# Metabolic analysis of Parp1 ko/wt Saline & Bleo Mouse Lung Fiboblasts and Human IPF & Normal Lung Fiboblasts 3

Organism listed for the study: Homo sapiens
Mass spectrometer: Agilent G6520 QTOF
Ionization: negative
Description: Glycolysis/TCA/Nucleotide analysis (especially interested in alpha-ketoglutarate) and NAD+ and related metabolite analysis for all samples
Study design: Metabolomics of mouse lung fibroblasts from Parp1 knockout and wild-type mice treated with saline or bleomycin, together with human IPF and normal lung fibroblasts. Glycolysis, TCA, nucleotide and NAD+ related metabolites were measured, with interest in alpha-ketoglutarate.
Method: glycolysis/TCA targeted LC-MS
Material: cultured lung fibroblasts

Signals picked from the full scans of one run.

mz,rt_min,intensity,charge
195.034,29.90,5.7e2,-
292.893,29.90,5.5e2,-
257.922,29.90,4.8e2,-
444.972,29.90,4.8e2,-
234.923,29.92,8.3e2,-
303.233,29.92,4.7e2,-
262.062,29.94,5.9e2,-
997.267,29.94,4.7e2,-
279.230,29.97,8.3e2,-
305.018,29.97,6.2e2,-
171.099,29.97,4.6e2,-
121.034,29.99,8.3e2,-
715.973,29.99,7.2e2,-
249.156,29.99,4.6e2,-
329.920,29.99,4.6e2,-
311.909,29.99,4.5e2,-
116.971,30.00,1.1e3,-
994.031,30.00,6.8e2,-
325.183,30.02,9.8e2,-
357.930,30.02,5.9e2,-
257.238,30.02,4.8e2,-
213.184,30.02,4.8e2,-
234.919,30.04,7.3e2,-
150.931,30.04,6.0e2,-
969.006,30.04,5.5e2,-
1080.007,30.04,4.6e2,-
223.018,30.05,8.0e2,-
199.169,30.05,7.2e2,-
269.243,30.05,7.2e2,-
757.978,30.05,6.5e2,-
211.062,30.05,4.8e2,-
271.085,30.07,6.9e2,-
796.022,30.07,5.9e2,-
999.012,30.07,4.8e2,-
288.905,30.09,1.1e3,-
294.178,30.09,4.9e2,-
253.215,30.10,1.0e3,-
265.147,30.10,1.0e3,-
1040.320,30.10,5.5e2,-
274.051,30.12,6.9e2,-
257.926,30.12,6.6e2,-
828.989,30.12,5.3e2,-
250.035,30.13,5.0e2,-
176.986,30.17,8.4e2,-
155.949,30.17,6.4e2,-
171.101,30.17,6.3e2,-
693.974,30.18,6.6e2,-
608.107,30.18,5.1e2,2
1007.995,30.20,8.6e2,-
271.158,30.20,6.0e2,-
347.013,30.20,4.9e2,-
181.006,30.20,4.9e2,-
999.014,30.22,5.8e2,-
603.959,30.22,5.7e2,-
882.024,30.22,4.5e2,-
284.264,30.23,1.1e3,-
116.968,30.23,1.0e3,-
223.021,30.23,5.4e2,-
209.067,30.25,7.1e2,-
183.006,30.25,5.0e2,-
174.955,30.27,1.1e3,-
312.169,30.27,5.8e2,-
269.246,30.28,7.1e2,-
345.088,30.28,4.6e2,-
225.079,30.28,4.5e2,-
136.889,30.30,7.1e2,-
253.019,30.30,5.7e2,-
1034.989,30.32,8.1e2,-
199.170,30.32,7.1e2,-
884.001,30.32,6.7e2,-
155.946,30.32,6.4e2,-
116.072,30.33,5.6e2,-
314.907,30.35,6.7e2,-
274.052,30.35,6.4e2,-
212.926,30.35,4.5e2,-
279.233,30.37,4.9e2,-
485.127,30.37,4.6e2,-
171.101,30.38,7.2e2,-
130.087,30.38,6.0e2,-
112.984,30.38,4.7e2,-
336.900,30.40,9.6e2,1
250.040,30.40,6.9e2,-
897.020,30.40,5.3e2,-
709.941,30.40,5.0e2,-
345.090,30.42,5.4e2,-
253.217,30.45,8.7e2,-
1007.993,30.45,8.3e2,-
272.881,30.45,5.9e2,-
305.015,30.47,5.7e2,-
693.968,30.48,7.7e2,-
176.988,30.48,6.3e2,-
313.911,30.48,4.6e2,-
271.083,30.50,7.1e2,-
287.910,30.50,5.8e2,-
325.181,30.52,7.2e2,-
249.976,30.53,5.8e2,-
259.920,30.55,5.0e2,-
351.219,30.55,4.7e2,-
223.020,30.57,4.8e2,-
417.072,30.58,8.5e2,-
199.168,30.58,7.0e2,-
709.933,30.58,4.8e2,-
173.957,30.60,8.8e2,-
177.037,30.62,7.5e2,-
969.005,30.62,6.5e2,-
982.527,30.62,4.6e2,-
279.227,30.63,4.5e2,-
235.182,30.65,1.1e3,-
211.063,30.65,6.0e2,-
1006.983,30.65,5.0e2,-
299.002,30.67,6.7e2,-
941.011,30.67,5.2e2,-
286.104,30.67,4.7e2,-
608.102,30.68,5.4e2,-
325.017,30.70,8.1e2,-
305.021,30.71,7.0e2,-
271.156,30.71,6.6e2,-
183.004,30.71,6.3e2,-
272.878,30.71,4.8e2,-
143.107,30.73,1.1e3,-
121.032,30.73,9.5e2,-
269.246,30.73,7.1e2,-
249.974,30.73,5.8e2,-
293.177,30.75,1.1e3,-
274.051,30.75,8.1e2,-
265.147,30.75,5.7e2,-
250.976,30.75,4.6e2,-
303.230,30.75,4.5e2,-
994.026,30.76,5.7e2,-
257.924,30.78,6.5e2,-
116.073,30.78,5.1e2,-
225.076,30.78,4.8e2,-
1008.007,30.80,6.8e2,-
858.975,30.80,4.6e2,-
288.910,30.81,1.1e3,-
259.921,30.81,5.8e2,-
249.978,30.81,4.8e2,-
150.934,30.83,5.8e2,-
325.184,30.85,6.4e2,-
449.096,30.85,5.1e2,-
417.074,30.86,7.2e2,-
339.029,30.86,6.1e2,-
311.907,30.86,4.5e2,-
299.000,30.88,6.0e2,-
1034.997,30.88,5.6e2,-
1005.012,30.88,4.5e2,-
897.012,30.90,5.2e2,-
416.092,30.90,4.5e2,-
999.015,30.91,6.5e2,-
233.923,30.91,6.2e2,-
725.518,30.91,4.7e2,-
269.247,30.93,6.2e2,-
195.030,30.93,5.4e2,-
136.891,30.95,8.2e2,-
171.101,30.95,5.8e2,-
1007.991,30.96,8.8e2,-
380.993,30.96,4.6e2,-
249.157,31.00,4.7e2,-
211.061,31.00,4.5e2,-
138.017,31.01,5.5e2,-
288.907,31.03,1.1e3,-
176.988,31.03,6.6e2,-
171.098,31.03,5.9e2,-
225.082,31.03,4.5e2,-
227.203,31.05,1.1e3,-
316.062,31.05,5.4e2,-
985.001,31.06,5.5e2,-
757.978,31.06,5.4e2,-
325.180,31.06,5.4e2,-
593.976,31.06,4.6e2,-
897.025,31.08,4.6e2,-
234.919,31.10,8.8e2,-
265.144,31.10,7.2e2,-
969.003,31.10,7.1e2,-
249.974,31.10,5.5e2,-
151.052,31.10,5.3e2,-
271.084,31.11,7.4e2,-
603.959,31.11,5.5e2,-
130.088,31.11,5.3e2,-
332.916,31.13,7.4e2,-
423.090,31.13,5.1e2,-
211.066,31.13,4.6e2,-
299.004,31.16,8.4e2,-
796.014,31.16,6.3e2,-
209.070,31.18,6.0e2,-
1046.012,31.18,5.9e2,-
185.154,31.18,4.7e2,-
345.092,31.18,4.6e2,-
728.995,31.20,1.0e3,-
234.923,31.20,7.1e2,-
357.930,31.20,6.2e2,-
274.048,31.21,7.2e2,-
230.986,31.21,4.7e2,-
174.956,31.23,7.6e2,-
249.972,31.23,6.9e2,-
152.933,31.23,6.0e2,-
183.003,31.23,5.4e2,-
263.052,31.26,1.2e3,-
608.105,31.26,5.2e2,-
181.003,31.28,4.8e2,-
